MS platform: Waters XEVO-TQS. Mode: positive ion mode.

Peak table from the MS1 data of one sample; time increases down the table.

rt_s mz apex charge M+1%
83 185.574 9.7e6 - -
85 112.957 4.9e7 - -
85 113.020 4.7e7 - -
85 113.209 4.7e7 - -
85 186.141 1.5e7 - -
85 186.015 1.4e7 - -
85 261.149 1.4e7 - -
85 186.267 1.3e7 - -
85 186.204 1.3e7 - -
85 185.952 1.2e7 - -
85 185.637 9.9e6 - -
85 186.393 9.9e6 - -
85 185.007 9.4e6 - -
85 186.583 7.9e6 - -
87 112.894 5.1e7 - -
87 112.831 4.7e7 - -
87 113.146 4.6e7 - -
87 112.768 4.2e7 - -
87 112.705 4.1e7 - -
87 112.642 3.6e7 - -
87 113.335 3.4e7 - -
87 112.579 2.7e7 - -
87 113.398 2.2e7 - -
87 244.887 1.3e7 - -
87 245.076 1.2e7 - -
87 244.824 1.2e7 - -
87 229.003 1.2e7 - -
87 245.013 1.2e7 - -
87 244.698 1.1e7 - -
87 245.328 1.1e7 - -
87 187.087 1.1e7 - -
87 199.126 1.1e7 - -
87 228.877 1.1e7 - -
87 199.189 1.1e7 - -
87 186.772 1.0e7 - -
87 244.635 1.0e7 - -
87 199.000 1.0e7 - -
87 185.070 1.0e7 - -
87 185.259 1.0e7 - -
87 199.252 1.0e7 - -
87 126.132 1.0e7 - -
87 198.937 9.9e6 - -
87 199.315 9.9e6 - -
87 125.880 9.6e6 - -
87 198.811 9.5e6 - -
87 126.258 9.5e6 - -
87 125.754 9.5e6 - -
87 199.378 9.3e6 - -
87 126.069 9.3e6 - -
87 125.943 9.2e6 - -
87 184.881 9.1e6 - -
87 199.063 9.1e6 - -
87 245.391 9.1e6 - -
87 126.006 8.6e6 - -
87 258.943 8.5e6 - -
87 198.874 8.4e6 - -
87 186.646 8.3e6 - -
89 176.434 4.5e7 - -
89 175.489 2.7e7 - -
89 173.219 2.2e7 - -
89 242.870 1.4e7 - -
89 193.075 1.4e7 - -
89 193.012 1.4e7 - -
89 192.886 1.4e7 - -
89 243.185 1.4e7 - -
89 242.996 1.3e7 - -
89 243.248 1.3e7 - -
89 242.933 1.3e7 - -
89 245.265 1.3e7 - -
89 227.238 1.2e7 - -
89 245.202 1.2e7 - -
89 229.066 1.2e7 - -
89 242.807 1.2e7 - -
89 245.139 1.2e7 - -
89 243.374 1.2e7 - -
89 228.940 1.2e7 - -
89 227.302 1.1e7 - -
89 192.823 1.1e7 - -
89 243.311 1.1e7 - -
89 187.213 1.1e7 - -
89 187.150 1.1e7 - -
89 187.024 1.0e7 - -
89 186.961 1.0e7 - -
89 113.462 1.0e7 - -
89 177.065 9.9e6 - -
89 242.681 9.8e6 - -
89 177.128 9.8e6 - -
89 186.898 9.7e6 - -
89 242.618 9.7e6 - -
89 177.191 9.3e6 - -
89 187.276 9.2e6 - -
89 244.572 9.1e6 - -
89 226.734 8.9e6 - -
89 227.365 8.9e6 - -
89 125.817 8.8e6 - -
89 227.428 8.7e6 - -
89 126.321 8.5e6 - -
89 187.339 8.3e6 - -
89 186.709 8.3e6 - -
89 197.046 8.1e6 - -
